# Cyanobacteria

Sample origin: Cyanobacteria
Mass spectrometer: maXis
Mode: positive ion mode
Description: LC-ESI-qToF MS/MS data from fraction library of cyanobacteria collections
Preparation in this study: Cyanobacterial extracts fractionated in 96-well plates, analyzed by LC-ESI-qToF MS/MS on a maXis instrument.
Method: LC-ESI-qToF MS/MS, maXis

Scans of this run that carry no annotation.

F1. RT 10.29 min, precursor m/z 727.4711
158.965:0.404
184.884:0.851
185.112:0.468
212.148:0.394
225.107:0.521
226.965:0.596
280.898:0.415
291.179:0.404
320.861:0.436
323.119:0.447
325.215:0.426
367.275:0.543
430.912:0.468
453.877:0.521
454.331:0.458
508.363:0.958
509.362:0.713
556.335:0.574
592.795:0.447
593.856:0.500
630.465:0.468
634.700:0.468
685.447:0.426
724.521:1.000
725.410:0.404
725.452:0.426
725.520:0.872
725.622:0.489

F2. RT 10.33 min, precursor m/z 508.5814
129.987:0.178
158.963:0.302
184.892:0.178
226.948:0.289
229.093:0.182
234.097:0.182
259.948:0.187
306.893:0.204
308.879:0.191
370.976:0.178
375.182:0.204
383.216:0.178
409.290:0.178
418.241:0.187
424.147:0.187
427.297:0.191
433.739:0.213
439.241:0.178
443.326:0.227
443.703:0.209
453.207:0.191
459.299:0.182
467.853:0.280
477.419:0.209
489.828:0.187
506.384:0.204
506.566:0.213
508.580:1.000

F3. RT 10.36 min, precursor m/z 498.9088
107.082:0.048
148.009:0.049
158.964:0.155
162.930:0.043
173.132:0.056
184.889:0.089
226.950:1.000
227.951:0.198
292.971:0.043
294.939:0.058
304.259:0.047
319.221:0.042
362.928:0.120
373.139:0.044
388.849:0.047
406.253:0.046
430.925:0.063
458.945:0.043
468.311:0.061
469.280:0.062
481.373:0.046
495.406:0.120
496.331:0.050
496.428:0.049
496.508:0.045
497.239:0.079
497.301:0.048
497.358:0.079

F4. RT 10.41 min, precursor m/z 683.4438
90.971:0.573
147.102:0.506
150.147:0.667
156.139:0.613
158.961:1.000
226.947:0.520
264.923:0.480
272.121:0.506
282.050:0.506
287.136:0.533
288.328:0.467
325.053:0.480
341.210:0.533
362.924:0.533
400.797:0.533
401.930:0.573
458.855:0.520
464.346:0.560
490.779:0.546
496.945:0.493
509.217:0.480
548.789:0.667
550.380:0.560
569.785:0.506
613.334:0.800
615.783:0.533
680.606:0.520
681.372:0.560

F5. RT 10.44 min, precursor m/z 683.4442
145.096:0.333
165.124:0.366
173.082:0.406
200.948:0.341
216.106:0.350
226.952:1.000
252.867:0.317
254.290:0.463
306.251:0.333
325.276:0.366
331.168:0.333
344.964:0.341
345.911:0.317
346.792:0.512
419.219:0.398
426.356:0.333
480.146:0.325
495.279:0.317
521.767:0.317
550.745:0.406
613.341:0.504
614.536:0.374
615.444:0.455
635.368:0.366
667.907:0.382
681.414:0.553
681.452:0.374
681.519:0.415

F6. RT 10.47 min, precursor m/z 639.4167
158.965:0.076
184.893:0.074
209.040:0.079
224.970:0.076
226.243:0.074
230.926:0.089
233.108:0.079
257.838:0.098
287.147:0.078
300.969:0.078
305.151:0.096
310.308:0.076
336.923:0.076
365.047:0.089
376.212:0.091
376.255:0.091
428.290:0.078
502.918:0.106
504.915:0.096
517.515:0.076
534.988:0.098
553.294:0.078
569.318:0.100
575.397:0.076
626.399:0.078
637.312:0.078
637.457:0.081
639.409:1.000

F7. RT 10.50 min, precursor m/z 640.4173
128.952:0.336
129.987:0.509
169.083:0.414
199.087:0.379
218.915:0.336
226.949:0.733
232.088:0.388
243.936:0.353
262.103:0.328
283.263:0.405
301.210:0.328
312.049:0.353
327.692:0.328
362.924:0.362
469.921:0.733
485.353:0.353
509.311:0.336
567.375:0.371
569.316:0.388
573.321:0.431
599.407:0.353
622.702:0.353
636.872:0.397
637.376:0.629
637.444:0.552
638.490:0.379
638.903:0.371
640.412:1.000

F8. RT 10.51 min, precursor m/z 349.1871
184.887:0.900
191.932:0.800
218.171:0.880
252.127:0.740
281.907:0.860
315.303:0.880
347.130:1.000

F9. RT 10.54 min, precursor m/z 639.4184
111.041:0.543
158.965:0.889
160.167:0.469
200.100:0.630
200.947:0.630
241.058:0.580
261.134:0.506
265.955:0.630
312.303:0.987
340.190:0.531
393.323:0.555
397.304:0.654
401.923:0.593
414.198:0.506
430.908:0.457
436.959:0.642
437.142:0.481
442.811:0.494
472.913:0.469
508.953:0.494
553.229:0.457
573.340:0.457
583.365:0.457
606.358:0.753
606.868:0.555
615.222:0.469
637.387:0.740
637.454:1.000

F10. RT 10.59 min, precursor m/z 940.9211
158.964:0.081
226.949:0.304
265.963:0.119
272.203:0.064
327.945:0.083
328.944:0.073
362.923:0.158
363.929:0.067
380.929:0.064
402.813:0.072
404.929:0.067
430.917:0.083
441.297:0.081
522.596:1.000
523.599:0.568
524.594:0.090
526.450:0.064
527.519:0.083
533.888:0.083
538.903:0.065
566.892:0.107
674.869:0.065
702.846:0.080
770.869:0.073
802.791:0.109
839.311:0.094
877.840:0.064
885.772:0.067

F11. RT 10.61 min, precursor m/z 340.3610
103.946:0.107
112.010:0.089
131.070:0.087
134.086:0.071
207.125:0.080
300.199:0.065
324.282:0.076
340.357:1.000

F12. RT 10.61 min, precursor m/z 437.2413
46.961:0.054
184.884:0.124
252.870:0.045
283.091:0.067
286.318:0.069
301.188:0.082
304.862:0.058
320.864:0.063
321.862:0.070
324.322:0.145
343.413:0.069
357.157:0.054
368.951:0.054
369.142:0.057
371.156:0.064
372.150:0.093
376.212:0.077
388.871:0.055
394.836:0.053
398.336:0.055
405.225:0.064
408.336:0.057
434.334:0.066
435.173:0.064
435.287:0.058
435.318:0.057
435.399:0.058
437.235:1.000

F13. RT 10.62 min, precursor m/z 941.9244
120.986:0.046
157.106:0.046
226.947:0.204
251.259:0.052
257.110:0.047
265.955:0.087
362.923:0.079
404.941:0.047
430.924:0.068
468.805:0.046
469.952:0.064
480.553:0.052
520.358:0.047
521.075:0.047
522.530:0.048
522.595:1.000
523.599:0.378
524.600:0.063
525.390:0.078
525.565:0.047
525.610:0.072
566.880:0.064
604.776:0.047
612.883:0.050
635.874:0.051
795.034:0.052
811.692:0.049
850.837:0.047

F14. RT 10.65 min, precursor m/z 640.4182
129.978:0.133
195.013:0.136
199.104:0.171
205.116:0.175
216.098:0.210
226.945:0.220
229.066:0.178
255.230:0.175
268.969:0.182
283.256:0.231
298.092:0.161
311.297:0.147
336.924:0.164
353.054:0.133
393.204:0.150
399.245:0.178
458.003:0.157
495.323:0.136
557.270:0.185
569.321:0.150
570.331:0.147
570.860:0.136
634.875:0.136
637.114:0.157
637.388:0.416
638.395:0.217
638.481:0.154
640.409:1.000

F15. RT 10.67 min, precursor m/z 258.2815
119.072:0.398
256.275:0.408
256.300:0.427
258.278:1.000

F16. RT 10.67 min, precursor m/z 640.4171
122.110:0.149
165.122:0.159
199.093:0.156
226.949:0.137
233.227:0.134
242.919:0.143
302.895:0.122
304.085:0.165
337.117:0.162
350.811:0.152
375.190:0.134
409.403:0.159
432.920:0.128
433.757:0.131
437.221:0.131
441.298:0.131
477.155:0.125
495.333:0.143
513.273:0.128
562.296:0.143
566.893:0.128
570.343:0.131
571.323:0.134
572.315:0.128
610.861:0.122
630.616:0.152
637.432:0.180
640.417:1.000

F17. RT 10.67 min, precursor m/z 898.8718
156.053:0.087
161.017:0.097
175.959:0.091
226.951:0.193
272.979:0.087
294.940:0.105
317.161:0.087
321.864:0.089
322.979:0.093
362.928:0.238
439.275:0.091
441.297:0.089
441.327:0.123
442.288:0.089
459.215:0.087
479.345:0.129
480.548:1.000
481.549:0.373
482.547:0.109
483.553:0.153
494.261:0.127
565.358:0.087
575.265:0.091
661.289:0.135
702.855:0.091
762.818:0.129
855.203:0.093
870.556:0.089

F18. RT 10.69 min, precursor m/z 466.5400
149.022:0.421
166.090:0.313
179.032:0.295
183.157:0.319
200.948:0.223
210.092:0.259
226.950:0.476
240.267:0.223
242.287:0.301
265.964:1.000
287.144:0.211
313.958:0.235
327.711:0.241
419.305:0.247
424.449:0.187
427.277:0.379
447.358:0.253
456.829:0.265
463.181:0.259
463.275:0.446
463.351:0.668
463.780:0.855
464.244:0.247
464.281:0.229
464.350:0.451
464.394:0.229
464.797:0.223

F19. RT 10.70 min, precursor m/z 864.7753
115.930:0.061
158.968:0.074
171.007:0.068
184.882:0.061
226.948:0.120
227.953:0.062
252.871:0.061
253.878:0.065
275.990:0.061
288.934:0.061
294.940:0.076
304.967:0.059
320.864:0.101
388.852:0.094
441.299:1.000
442.299:0.850
443.299:0.354
444.306:0.088
492.440:0.061
502.874:0.064
566.894:0.130
568.913:0.061
582.696:0.075
649.168:0.069
794.533:0.065
860.552:0.085
861.547:0.166
862.530:0.065

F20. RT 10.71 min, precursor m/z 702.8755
111.100:0.073
122.094:0.078
130.158:0.093
158.961:0.329
215.083:0.074
226.950:1.000
227.948:0.069
247.212:0.074
252.872:0.069
265.964:0.083
285.110:0.071
294.939:0.073
334.275:0.082
342.815:0.071
362.927:0.348
372.227:0.082
419.337:0.083
430.912:0.470
457.850:0.071
497.847:0.073
498.903:0.163
543.278:0.082
566.885:0.174
582.714:0.083
629.536:0.073
642.223:0.076
699.392:0.071
702.881:0.080

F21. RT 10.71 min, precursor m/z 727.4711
121.056:0.482
173.079:0.528
184.879:0.417
205.076:0.454
226.950:0.833
228.948:0.380
252.877:0.509
271.127:0.380
288.149:0.454
288.920:0.389
312.288:0.370
324.992:0.454
422.894:0.398
423.254:0.426
521.852:0.389
525.355:0.528
592.821:0.583
593.803:0.408
643.253:0.389
657.365:0.676
676.213:0.408
684.801:0.528
685.419:0.408
692.428:0.482
709.425:0.408
711.473:0.380
725.442:1.000
725.624:0.537

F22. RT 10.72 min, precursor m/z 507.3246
134.072:0.089
149.027:0.093
158.960:0.110
185.865:0.073
226.948:0.179
269.949:0.075
306.890:0.118
311.188:0.081
370.326:0.089
393.223:0.073
438.243:0.121
440.167:0.084
440.932:0.081
441.297:1.000
441.760:0.116
442.300:0.315
459.212:0.089
477.437:0.080
482.320:0.083
492.311:0.078
497.807:0.075
504.320:0.090
504.829:0.118
504.933:0.084
505.271:0.103
505.364:0.245
505.516:0.087
507.324:0.836

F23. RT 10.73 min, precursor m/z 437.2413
109.064:0.028
127.106:0.026
184.891:0.071
186.887:0.028
197.968:0.026
211.063:0.028
228.197:0.026
230.995:0.036
252.874:0.061
255.890:0.035
265.958:0.028
300.966:0.030
319.729:0.030
320.861:0.072
322.869:0.026
338.804:0.031
348.793:0.028
362.932:0.027
367.046:0.031
371.163:0.052
383.338:0.032
393.307:0.028
393.789:0.032
406.210:0.031
434.217:0.047
435.230:0.029
435.298:0.049
437.235:1.000

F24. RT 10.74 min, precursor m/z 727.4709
122.094:0.065
158.956:0.082
184.887:0.109
226.949:0.064
252.874:0.107
273.914:0.073
306.888:0.067
311.266:0.081
312.303:0.064
320.859:0.149
321.865:0.060
388.883:0.099
441.298:0.096
443.301:0.064
450.927:0.064
453.865:0.067
456.847:0.078
511.224:0.071
526.817:0.065
527.895:0.068
583.874:0.095
646.879:0.065
647.446:0.064
653.374:0.064
685.610:0.087
724.489:0.079
725.425:0.071
727.460:1.000

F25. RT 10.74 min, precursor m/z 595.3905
129.985:0.108
139.016:0.084
158.963:0.156
173.073:0.188
174.024:0.088
174.084:0.114
184.887:0.200
202.098:0.090
226.953:0.138
253.888:0.102
288.924:0.076
320.866:0.088
325.072:0.096
326.872:0.086
362.931:0.236
388.847:0.076
389.861:0.140
391.915:0.080
420.892:0.092
509.277:0.080
525.289:0.229
592.430:0.086
592.493:0.076
593.331:0.124
593.420:0.082
593.639:0.094
593.862:0.112
595.382:1.000

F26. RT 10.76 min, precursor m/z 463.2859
108.079:0.081
120.993:0.104
133.090:0.113
145.101:0.111
158.962:0.139
165.087:0.085
226.952:0.299
256.954:0.079
257.941:0.104
275.161:0.241
352.807:0.100
373.211:0.096
378.811:0.087
378.974:0.085
379.094:0.087
389.234:0.136
393.213:0.145
393.327:0.079
395.362:0.113
415.381:0.092
419.315:0.149
420.334:0.094
453.276:0.109
460.799:0.100
461.162:0.081
461.253:0.111
461.290:0.107
463.291:1.000

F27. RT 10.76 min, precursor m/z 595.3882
129.088:0.099
149.093:0.093
158.970:0.085
159.978:0.120
173.078:0.177
184.884:0.130
185.889:0.157
202.078:0.085
209.121:0.101
216.923:0.091
226.947:0.173
259.115:0.080
357.831:0.089
361.111:0.080
419.427:0.082
459.893:0.080
461.405:0.089
504.853:0.134
509.259:0.095
525.284:0.202
526.291:0.212
527.302:0.080
532.377:0.082
554.573:0.080
577.519:0.111
579.257:0.118
593.410:0.138
595.380:1.000

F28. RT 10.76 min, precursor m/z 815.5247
104.993:0.116
184.885:0.093
193.992:0.093
205.114:0.096
226.949:0.224
251.149:0.096
268.953:0.089
271.000:0.093
326.192:0.089
362.924:0.140
415.332:0.093
419.310:0.129
441.286:0.129
446.164:0.093
541.911:0.102
553.383:0.118
592.800:0.098
609.890:0.093
640.259:0.091
650.310:0.089
660.802:0.109
693.538:0.087
702.836:0.096
809.874:0.087
812.691:0.091
812.867:0.104
813.520:0.089
815.513:1.000

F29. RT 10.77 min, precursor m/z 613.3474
137.066:0.095
146.085:0.087
158.965:0.085
166.133:0.097
221.147:0.087
226.953:0.231
252.877:0.091
270.977:0.083
332.183:0.083
386.340:0.101
409.162:0.089
419.317:0.164
441.306:0.099
447.908:0.099
474.104:0.091
484.513:0.105
485.276:0.095
498.816:0.099
507.365:0.124
529.405:0.142
568.396:0.085
577.835:0.085
609.695:0.089
611.025:0.103
611.299:0.095
611.420:0.197
611.476:0.110
613.344:1.000

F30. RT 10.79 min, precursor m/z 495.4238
158.960:0.234
160.829:0.106
212.188:0.131
226.948:1.000
240.265:0.128
256.286:0.131
283.190:0.106
291.792:0.131
327.865:0.114
362.918:0.128
414.471:0.155
419.368:0.123
430.912:0.134
448.292:0.109
453.785:0.180
455.259:0.104
456.309:0.139
463.274:0.117
468.295:0.125
473.694:0.106
475.394:0.234
480.947:0.106
492.541:0.234
493.229:0.267
493.264:0.106
493.318:0.172
493.353:0.204
493.552:0.114

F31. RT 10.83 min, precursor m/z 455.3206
122.072:0.418
175.018:0.462
179.109:0.769
189.024:0.418
218.918:0.550
226.945:0.440
227.953:0.550
239.146:0.440
258.280:0.407
309.205:0.670
320.010:0.560
320.859:0.626
321.868:0.495
322.175:0.528
345.263:0.517
385.239:0.407
387.142:0.473
390.175:0.462
412.276:0.517
413.266:0.528
414.275:0.429
417.131:0.506
419.256:0.539
419.753:0.594
446.488:0.462
452.234:0.462
453.211:1.000
453.288:0.869

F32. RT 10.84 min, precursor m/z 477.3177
184.887:0.850
201.069:0.750
222.957:0.783
226.951:0.684
239.032:0.634
256.298:0.900
281.934:0.600
293.172:0.600
300.845:0.634
300.955:0.617
302.176:0.750
303.034:0.634
337.154:0.634
338.968:0.850
343.406:0.634
364.887:0.717
395.074:0.667
415.255:1.000
432.800:0.634
438.533:0.767
441.299:0.817
446.517:0.617
459.385:0.650
460.282:0.634
464.107:0.767
474.354:0.750
475.278:0.634
475.382:0.850

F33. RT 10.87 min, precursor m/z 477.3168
141.124:0.431
141.160:0.936
158.962:0.413
184.881:0.404
189.048:0.431
197.001:0.413
226.971:0.532
228.266:0.441
242.289:0.450
271.317:0.395
288.018:0.431
293.151:0.385
294.181:0.395
346.803:0.441
375.305:0.486
420.221:0.431
439.324:0.496
441.296:0.688
441.354:0.395
441.764:0.468
445.327:0.551
459.276:0.707
460.289:0.578
474.345:0.780
474.423:0.578
475.217:0.395
475.308:0.523
475.364:1.000

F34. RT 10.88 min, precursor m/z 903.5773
158.964:0.096
226.948:0.407
294.938:0.065
362.923:0.107
441.296:1.000
442.297:0.253
443.304:0.115
447.893:0.081
459.210:0.065
480.546:0.092
481.549:0.127
498.904:0.075
515.247:0.150
547.269:0.068
548.266:0.067
573.212:0.063
575.265:0.387
576.265:0.158
577.253:0.075
601.277:0.065
634.871:0.167
661.303:0.430
662.297:0.248
702.873:0.062
771.859:0.076
872.564:0.082
886.552:0.075
887.561:0.072

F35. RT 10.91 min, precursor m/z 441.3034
129.983:0.023
165.086:0.020
172.978:0.022
173.132:0.022
226.950:0.024
236.984:0.019
243.294:0.025
275.108:0.030
286.315:0.020
289.286:0.034
301.972:0.023
304.957:0.020
306.945:0.023
308.894:0.020
315.159:0.029
325.780:0.022
326.164:0.020
341.189:0.020
389.312:0.023
399.235:0.022
436.356:0.019
437.804:0.019
438.239:0.040
438.502:0.792
439.231:0.026
439.426:0.023
439.506:0.715
441.297:1.000

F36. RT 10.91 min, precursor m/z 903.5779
158.969:0.114
162.100:0.065
226.950:0.423
248.209:0.066
291.192:0.072
362.923:0.105
441.297:0.484
442.298:0.095
459.214:0.106
515.241:0.139
516.242:0.163
519.241:0.082
520.258:0.069
547.264:0.065
566.889:0.114
575.265:0.405
576.265:0.196
577.275:0.075
601.285:0.073
602.290:0.083
634.861:0.077
661.300:0.555
662.303:0.264
663.310:0.074
664.311:0.070
750.294:0.073
872.541:0.078
903.567:1.000

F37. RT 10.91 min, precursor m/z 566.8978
125.088:0.079
140.112:0.071
156.140:0.070
158.962:0.160
186.097:0.086
203.138:0.077
225.162:0.083
226.951:0.898
227.960:0.079
282.285:0.067
294.937:0.198
336.916:0.067
352.813:0.068
362.922:0.516
428.044:0.076
430.914:1.000
441.289:0.101
476.556:0.067
495.422:0.073
496.847:0.079
498.900:0.073
548.334:0.070
563.364:0.067
564.347:0.089
564.413:0.150
564.611:0.080
564.877:0.085
565.334:0.156

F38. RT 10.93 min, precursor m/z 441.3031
371.152:0.021
438.238:0.026
438.503:0.804
439.243:0.031
439.284:0.018
439.506:0.550
439.776:0.020
441.298:1.000

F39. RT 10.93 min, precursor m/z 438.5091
76.102:0.240
94.893:0.227
149.023:0.273
185.204:0.260
186.896:0.611
214.254:1.000
215.782:0.331
217.105:0.260
242.284:0.318
243.283:0.533
270.319:0.370
273.322:0.260
273.928:0.312
283.316:0.253
302.179:0.312
304.985:0.325
316.159:0.247
320.011:0.299
320.342:0.247
349.102:0.247
358.344:0.318
371.276:0.273
399.247:0.266
406.229:0.247
414.312:0.253
434.255:0.234
435.745:0.305
436.747:0.260

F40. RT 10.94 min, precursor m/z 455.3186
133.083:0.036
187.059:0.047
217.114:0.038
249.040:0.044
253.061:0.048
273.236:0.053
275.110:0.045
285.121:0.050
289.089:0.058
318.155:0.040
318.890:0.034
319.214:0.048
320.902:0.052
331.169:0.056
351.236:0.044
384.196:0.053
388.864:0.043
408.012:0.035
412.248:0.036
412.279:0.048
413.255:0.037
414.271:0.035
415.305:0.043
452.239:0.038
453.211:0.079
453.297:0.036
453.531:0.037
455.313:1.000

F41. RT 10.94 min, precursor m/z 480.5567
107.963:0.023
171.045:0.022
180.083:0.021
226.950:0.019
228.269:0.033
240.913:0.021
254.288:0.019
256.294:0.019
257.307:0.018
258.299:0.027
268.303:0.030
269.306:0.020
270.320:0.025
313.099:0.018
315.152:0.022
382.197:0.022
421.370:0.020
433.339:0.018
437.172:0.022
437.350:0.019
441.295:0.162
442.299:0.061
464.507:0.019
465.512:0.022
477.321:0.019
478.237:0.022
478.305:0.022
480.550:1.000

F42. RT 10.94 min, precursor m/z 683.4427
134.991:0.095
158.963:0.080
171.057:0.053
185.885:0.053
216.915:0.064
226.949:0.211
230.110:0.056
261.106:0.063
271.076:0.061
420.876:0.060
441.293:0.052
455.320:0.057
471.287:0.051
500.485:0.061
505.382:0.053
506.487:0.060
511.359:0.051
520.982:0.057
553.337:0.055
593.402:0.053
597.404:0.064
600.400:0.067
614.345:0.060
659.397:0.052
680.394:0.065
680.433:0.067
680.944:0.072
683.434:1.000

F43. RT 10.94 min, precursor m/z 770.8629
158.964:0.281
197.971:0.240
208.135:0.126
226.950:1.000
228.958:0.177
247.203:0.148
287.141:0.145
294.936:0.132
338.126:0.132
352.894:0.139
362.921:0.237
430.911:0.391
441.299:0.132
467.174:0.161
469.929:0.126
495.834:0.129
498.905:0.221
505.319:0.136
566.887:0.486
631.807:0.139
634.876:0.205
635.871:0.132
636.865:0.167
658.161:0.164
735.323:0.142
749.847:0.148
750.507:0.155
770.854:0.148

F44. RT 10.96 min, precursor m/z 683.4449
158.962:0.509
220.118:0.405
226.946:1.000
237.133:0.345
243.949:0.328
255.933:0.353
305.158:0.655
320.861:0.397
323.057:0.492
367.175:0.345
408.943:0.345
428.182:0.328
430.918:0.371
456.356:0.345
456.828:0.353
458.322:0.414
483.111:0.379
485.287:0.388
494.565:0.465
550.744:0.371
566.896:0.336
598.311:0.336
618.780:0.379
629.285:0.345
636.872:0.423
679.555:0.336
680.459:0.379
681.416:0.673

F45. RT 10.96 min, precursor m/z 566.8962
156.097:0.088
158.963:0.321
200.116:0.077
226.949:0.814
228.954:0.107
257.193:0.087
294.937:0.300
296.873:0.075
301.137:0.079
362.924:1.000
363.929:0.144
364.924:0.127
409.205:0.072
427.863:0.070
430.834:0.093
430.911:0.380
431.915:0.135
432.923:0.075
441.299:0.095
476.962:0.074
522.564:0.075
523.326:0.125
529.317:0.087
534.338:0.082
548.570:0.075
564.352:0.096
564.425:0.101
565.342:0.087

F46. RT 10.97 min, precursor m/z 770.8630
158.964:0.226
168.099:0.107
226.949:1.000
242.927:0.095
248.154:0.095
251.129:0.097
265.961:0.195
290.088:0.102
294.929:0.097
337.200:0.126
350.940:0.102
362.918:0.299
364.928:0.126
430.908:0.489
431.909:0.097
451.712:0.173
498.908:0.297
499.885:0.119
503.667:0.150
512.320:0.097
566.887:0.385
624.989:0.109
634.877:0.432
643.590:0.102
648.401:0.100
701.373:0.183
702.857:0.192
766.955:0.097

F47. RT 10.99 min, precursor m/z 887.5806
226.950:0.254
265.965:0.090
276.936:0.099
336.926:0.114
353.413:0.096
362.932:0.092
362.980:0.097
420.829:0.101
430.909:0.105
442.282:0.099
447.050:0.090
455.313:1.000
456.314:0.476
457.321:0.125
469.282:0.121
522.593:0.096
530.875:0.097
549.247:0.119
561.246:0.096
563.848:0.099
575.305:0.090
608.278:0.105
609.268:0.140
717.441:0.101
827.552:0.173
828.565:0.108
829.523:0.099
885.630:0.090

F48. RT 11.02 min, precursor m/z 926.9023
158.963:0.048
169.101:0.059
226.947:0.162
294.930:0.049
312.953:0.048
353.799:0.048
378.896:0.058
384.015:0.048
442.304:0.051
446.971:0.053
455.309:0.418
455.507:0.055
456.310:0.102
458.950:0.050
469.930:0.051
490.503:0.055
494.460:0.050
494.565:1.000
495.564:0.307
496.569:0.146
498.897:0.051
510.876:0.056
515.873:0.050
613.253:0.053
683.270:0.134
718.834:0.056
763.004:0.048
859.531:0.099

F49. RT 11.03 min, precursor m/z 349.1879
187.134:0.714
206.146:0.714
282.982:0.768
284.807:0.625
346.150:1.000
347.163:0.554
347.221:0.679
347.306:0.661

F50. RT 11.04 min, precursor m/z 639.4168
149.020:0.320
158.959:0.344
167.070:0.328
202.975:0.352
220.082:0.438
226.952:0.422
230.091:0.313
287.153:0.383
297.065:0.391
311.294:0.352
333.205:0.344
336.939:0.414
337.206:0.477
348.163:0.305
401.935:0.352
402.843:0.313
419.225:0.445
432.936:0.500
498.901:0.305
523.580:0.313
539.276:0.305
555.330:0.359
569.316:1.000
571.329:0.336
621.366:0.320
637.372:0.805
637.431:0.500
637.891:0.344

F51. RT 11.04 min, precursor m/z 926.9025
165.013:0.051
226.951:0.069
251.037:0.053
252.967:0.052
389.274:0.054
430.909:0.079
453.930:0.051
455.309:0.363
456.311:0.116
457.311:0.078
483.766:0.055
494.562:1.000
495.381:0.143
495.415:0.116
495.565:0.362
496.415:0.077
496.576:0.121
497.421:0.071
498.884:0.083
522.586:0.053
598.291:0.052
683.283:0.105
726.879:0.057
730.791:0.057
743.262:0.057
757.404:0.068
859.531:0.071
923.610:0.069
